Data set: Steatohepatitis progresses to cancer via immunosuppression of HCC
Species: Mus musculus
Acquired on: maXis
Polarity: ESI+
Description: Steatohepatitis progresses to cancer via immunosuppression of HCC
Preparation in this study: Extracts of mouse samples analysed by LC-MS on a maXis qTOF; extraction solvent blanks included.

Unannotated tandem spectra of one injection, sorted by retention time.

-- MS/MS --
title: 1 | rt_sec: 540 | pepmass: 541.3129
# MZ | rel. int.
90.064 | 13
104.106 | 43
131.003 | 14
131.068 | 52
156.015 | 13
184.070 | 40
217.002 | 14
225.050 | 15
283.870 | 14
308.948 | 14
313.272 | 100
314.273 | 21
317.945 | 14
355.320 | 19
368.427 | 20
379.118 | 17
391.241 | 17
402.746 | 14
460.781 | 24
468.044 | 20
469.957 | 13
505.295 | 41
511.521 | 15
525.291 | 14
528.207 | 19
538.231 | 16
538.388 | 50
539.214 | 14

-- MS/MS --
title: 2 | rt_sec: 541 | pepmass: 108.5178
# MZ | rel. int.
82.997 | 36
86.007 | 29
87.005 | 100
95.016 | 23
96.008 | 58

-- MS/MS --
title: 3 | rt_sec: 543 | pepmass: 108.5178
# MZ | rel. int.
87.004 | 100
90.009 | 27
90.948 | 20
96.009 | 62
96.024 | 29
98.014 | 49
99.009 | 12
100.013 | 24
105.030 | 32

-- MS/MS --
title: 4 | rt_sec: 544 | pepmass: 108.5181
# MZ | rel. int.
87.004 | 100
90.951 | 56
95.011 | 71
96.009 | 44
99.938 | 21
106.016 | 29

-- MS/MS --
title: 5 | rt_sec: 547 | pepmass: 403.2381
# MZ | rel. int.
83.088 | 8
174.092 | 9
175.098 | 8
188.106 | 21
194.004 | 6
198.091 | 10
202.126 | 9
213.984 | 6
214.119 | 7
228.133 | 10
245.026 | 12
254.885 | 6
270.999 | 6
298.142 | 6
314.158 | 8
320.143 | 8
333.174 | 8
343.375 | 11
345.161 | 14
354.886 | 6
357.288 | 10
372.190 | 7
373.188 | 54
379.008 | 7
381.180 | 6
388.217 | 10
401.264 | 10
403.238 | 100

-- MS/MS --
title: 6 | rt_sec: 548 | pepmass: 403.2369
# MZ | rel. int.
163.097 | 8
174.087 | 7
188.102 | 20
195.104 | 6
202.120 | 7
213.109 | 8
216.139 | 10
222.094 | 6
228.141 | 12
241.058 | 6
243.028 | 6
316.124 | 6
325.148 | 5
333.120 | 7
333.179 | 9
345.161 | 8
355.905 | 6
359.038 | 7
362.213 | 6
365.113 | 9
372.191 | 8
373.195 | 16
377.927 | 6
379.757 | 7
388.212 | 11
389.226 | 7
401.289 | 7
403.240 | 100

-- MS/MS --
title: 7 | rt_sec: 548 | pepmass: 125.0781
# MZ | rel. int.
83.060 | 35
84.959 | 32
85.944 | 38
97.957 | 30
107.059 | 50
112.953 | 30
115.965 | 100

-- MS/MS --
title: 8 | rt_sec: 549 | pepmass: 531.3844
# MZ | rel. int.
95.086 | 3
193.001 | 3
195.038 | 7
233.898 | 4
247.053 | 3
247.246 | 3
312.160 | 2
318.065 | 4
321.915 | 3
334.974 | 4
341.302 | 4
349.188 | 3
393.949 | 3
409.206 | 2
429.208 | 3
442.851 | 3
443.248 | 3
447.219 | 3
467.751 | 3
471.090 | 3
484.705 | 3
489.749 | 3
493.799 | 2
495.307 | 3
496.359 | 4
512.016 | 3
512.859 | 2
531.386 | 100

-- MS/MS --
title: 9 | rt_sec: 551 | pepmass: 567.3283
# MZ | rel. int.
75.046 | 3
131.071 | 100
132.073 | 10
140.006 | 3
165.126 | 3
171.135 | 3
193.021 | 3
193.118 | 3
211.039 | 3
239.942 | 4
241.017 | 4
276.163 | 3
278.124 | 3
294.960 | 3
331.818 | 4
338.887 | 3
339.288 | 71
339.338 | 3
340.296 | 16
341.294 | 3
408.322 | 6
426.261 | 5
426.343 | 3
518.505 | 4
531.310 | 27
532.316 | 12
534.519 | 6
564.292 | 4

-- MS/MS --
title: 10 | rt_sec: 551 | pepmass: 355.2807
# MZ | rel. int.
83.084 | 7
90.978 | 8
99.120 | 9
101.043 | 7
110.974 | 6
131.066 | 5
145.961 | 7
151.143 | 5
153.047 | 6
161.141 | 6
166.094 | 6
169.122 | 5
175.119 | 7
175.150 | 5
178.939 | 9
186.903 | 7
189.014 | 9
226.032 | 6
263.235 | 12
265.248 | 6
273.828 | 7
277.225 | 8
291.053 | 7
315.921 | 9
326.142 | 5
353.183 | 8
353.269 | 10
355.282 | 100

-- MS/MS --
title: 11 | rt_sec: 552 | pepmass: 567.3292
# MZ | rel. int.
95.087 | 2
100.968 | 4
115.965 | 6
127.035 | 3
131.070 | 100
132.074 | 5
146.099 | 3
164.134 | 3
169.097 | 2
190.128 | 3
213.047 | 2
243.944 | 3
244.960 | 2
273.039 | 3
321.987 | 3
339.287 | 96
340.289 | 14
341.295 | 4
359.257 | 3
395.319 | 5
397.008 | 4
477.247 | 4
512.169 | 3
524.360 | 3
528.691 | 3
531.307 | 40
532.300 | 3
535.279 | 3

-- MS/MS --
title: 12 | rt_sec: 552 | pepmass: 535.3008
# MZ | rel. int.
117.053 | 4
155.007 | 3
162.908 | 3
172.947 | 3
176.990 | 7
195.003 | 12
211.021 | 3
218.119 | 4
218.982 | 4
235.981 | 3
247.045 | 3
260.969 | 3
313.269 | 3
338.202 | 3
341.304 | 22
358.090 | 3
382.296 | 3
384.082 | 5
396.187 | 3
420.432 | 3
443.254 | 3
445.440 | 4
461.266 | 4
495.245 | 3
518.292 | 4
531.220 | 4
532.296 | 3
535.295 | 100

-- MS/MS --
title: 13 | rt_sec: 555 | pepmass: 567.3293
# MZ | rel. int.
79.054 | 3
123.121 | 3
131.071 | 100
132.070 | 3
165.164 | 3
176.184 | 4
181.152 | 3
193.023 | 4
333.173 | 3
339.235 | 4
339.291 | 91
340.291 | 24
372.034 | 3
395.316 | 10
396.313 | 4
413.224 | 3
424.739 | 3
425.780 | 3
428.040 | 3
433.006 | 4
472.124 | 3
505.006 | 3
524.091 | 3
528.271 | 3
531.304 | 20
531.421 | 3
532.863 | 3
567.333 | 8

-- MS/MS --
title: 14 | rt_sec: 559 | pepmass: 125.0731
# MZ | rel. int.
84.043 | 24
101.944 | 21
102.948 | 12
102.973 | 25
115.961 | 28
116.972 | 61
120.980 | 25
125.073 | 100

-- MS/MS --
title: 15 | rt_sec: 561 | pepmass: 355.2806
# MZ | rel. int.
83.023 | 10
91.059 | 10
96.094 | 7
99.062 | 14
99.990 | 11
113.077 | 9
117.072 | 6
131.066 | 13
137.128 | 13
149.087 | 13
175.024 | 12
175.107 | 8
216.980 | 10
274.040 | 13
275.799 | 13
286.862 | 10
288.915 | 13
308.853 | 7
317.160 | 8
331.303 | 10
333.673 | 13
334.143 | 6
353.397 | 5
355.277 | 100

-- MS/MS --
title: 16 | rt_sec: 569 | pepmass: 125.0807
# MZ | rel. int.
78.034 | 57
84.960 | 77
96.043 | 42
102.970 | 38
110.038 | 74
115.028 | 25
115.962 | 100
116.977 | 40
117.902 | 42

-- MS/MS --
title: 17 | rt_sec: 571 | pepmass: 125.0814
# MZ | rel. int.
84.956 | 10
85.944 | 12
102.958 | 15
115.966 | 38
117.975 | 15
125.085 | 100

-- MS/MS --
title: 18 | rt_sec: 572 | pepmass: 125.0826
# MZ | rel. int.
84.961 | 48
98.059 | 23
102.948 | 15
115.969 | 30
116.972 | 38
125.082 | 100

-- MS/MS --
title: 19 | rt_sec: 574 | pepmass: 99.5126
# MZ | rel. int.
83.997 | 14
96.011 | 13
97.009 | 100

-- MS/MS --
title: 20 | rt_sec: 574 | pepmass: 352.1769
# MZ | rel. int.
97.103 | 11
117.961 | 20
131.001 | 12
171.035 | 13
174.991 | 22
176.989 | 16
188.010 | 13
189.004 | 31
191.001 | 12
195.067 | 15
198.997 | 12
203.019 | 15
209.080 | 14
227.030 | 18
269.093 | 11
279.918 | 12
304.823 | 10
309.151 | 12
311.149 | 42
312.187 | 11
313.152 | 20
322.341 | 13
327.162 | 24
329.159 | 100
330.164 | 38
331.154 | 19
333.121 | 12
333.689 | 10

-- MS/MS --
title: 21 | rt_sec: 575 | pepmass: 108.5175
# MZ | rel. int.
78.001 | 43
87.004 | 100
96.008 | 84
98.015 | 52
98.967 | 54

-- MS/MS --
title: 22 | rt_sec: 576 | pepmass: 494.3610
# MZ | rel. int.
97.101 | 7
98.984 | 19
123.118 | 5
127.146 | 5
145.104 | 5
155.010 | 100
170.060 | 4
173.024 | 20
184.071 | 8
185.887 | 4
229.049 | 36
230.048 | 7
279.099 | 4
287.912 | 6
293.910 | 4
294.310 | 4
322.348 | 48
323.352 | 20
340.356 | 15
341.359 | 8
420.322 | 9
424.297 | 7
451.316 | 5
476.346 | 6
477.314 | 4
477.357 | 5
491.758 | 4
494.363 | 96

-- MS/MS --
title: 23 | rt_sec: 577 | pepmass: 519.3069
# MZ | rel. int.
95.049 | 4
114.072 | 4
121.099 | 4
135.001 | 6
137.057 | 3
139.105 | 4
140.923 | 4
176.993 | 8
184.067 | 5
190.994 | 4
195.001 | 11
251.029 | 8
272.230 | 4
288.896 | 4
307.024 | 3
330.692 | 4
338.206 | 3
385.284 | 4
424.839 | 5
428.056 | 4
433.782 | 5
446.719 | 5
459.202 | 3
479.045 | 4
507.501 | 4
516.333 | 8
517.383 | 4
519.307 | 100

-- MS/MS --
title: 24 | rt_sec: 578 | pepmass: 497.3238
# MZ | rel. int.
85.104 | 3
97.102 | 13
98.984 | 23
111.119 | 8
137.104 | 3
155.010 | 100
156.013 | 7
168.039 | 5
173.024 | 17
229.015 | 3
229.045 | 59
230.050 | 4
231.045 | 3
312.832 | 3
322.345 | 18
325.306 | 6
349.684 | 3
371.186 | 3
418.077 | 3
423.288 | 11
437.133 | 3
448.871 | 3
461.244 | 3
478.675 | 3
494.361 | 30
495.312 | 3
495.368 | 10
497.327 | 59

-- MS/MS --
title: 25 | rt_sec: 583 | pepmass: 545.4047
# MZ | rel. int.
123.076 | 7
199.021 | 5
203.080 | 7
211.139 | 6
223.110 | 7
298.980 | 5
302.760 | 5
309.174 | 5
339.921 | 6
343.100 | 5
360.101 | 5
364.904 | 5
372.762 | 7
374.051 | 5
395.482 | 6
409.999 | 6
440.389 | 10
443.150 | 5
457.151 | 7
468.992 | 5
470.033 | 8
488.020 | 7
502.248 | 5
505.861 | 6
516.758 | 6
521.240 | 6
526.511 | 5
545.404 | 100

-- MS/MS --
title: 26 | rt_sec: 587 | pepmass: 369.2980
# MZ | rel. int.
124.085 | 13
140.994 | 7
153.046 | 12
184.997 | 11
192.062 | 7
207.055 | 8
241.009 | 9
258.048 | 5
261.957 | 7
274.091 | 4
303.791 | 6
317.313 | 7
346.149 | 7
367.190 | 6
369.296 | 100

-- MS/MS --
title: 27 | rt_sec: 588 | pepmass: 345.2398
# MZ | rel. int.
89.061 | 13
95.075 | 12
99.111 | 5
135.003 | 8
147.100 | 11
151.101 | 13
153.025 | 6
171.912 | 14
200.881 | 7
201.878 | 8
203.177 | 11
221.083 | 8
232.942 | 7
246.901 | 4
256.917 | 7
263.088 | 9
273.108 | 6
309.278 | 6
318.029 | 14
342.941 | 7
343.192 | 72
345.243 | 100

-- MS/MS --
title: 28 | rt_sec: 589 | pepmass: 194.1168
# MZ | rel. int.
79.055 | 9
128.047 | 8
133.950 | 6
135.043 | 20
149.006 | 7
152.932 | 8
163.110 | 10
169.993 | 9
170.947 | 6
172.106 | 8
178.132 | 5
194.115 | 100

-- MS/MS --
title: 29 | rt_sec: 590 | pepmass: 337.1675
# MZ | rel. int.
95.086 | 8
131.000 | 9
140.984 | 11
150.978 | 8
152.994 | 12
157.016 | 18
158.978 | 11
162.916 | 10
164.993 | 12
168.004 | 9
169.013 | 18
174.994 | 18
179.134 | 9
183.029 | 21
185.012 | 23
189.005 | 62
191.013 | 11
193.000 | 9
203.023 | 20
239.060 | 18
256.071 | 14
257.094 | 11
284.964 | 9
297.120 | 9
319.194 | 15
335.128 | 11
335.157 | 21
337.165 | 100

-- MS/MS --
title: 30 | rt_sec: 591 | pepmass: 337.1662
# MZ | rel. int.
131.002 | 5
140.985 | 9
142.999 | 11
152.994 | 5
153.996 | 4
155.003 | 7
157.014 | 5
165.020 | 5
167.035 | 5
168.999 | 12
169.017 | 6
171.036 | 6
174.989 | 20
181.048 | 5
183.040 | 5
189.003 | 13
191.000 | 6
191.035 | 6
193.049 | 5
199.000 | 9
199.028 | 11
203.010 | 7
207.073 | 5
209.084 | 6
225.038 | 10
239.055 | 5
335.165 | 6
337.167 | 100
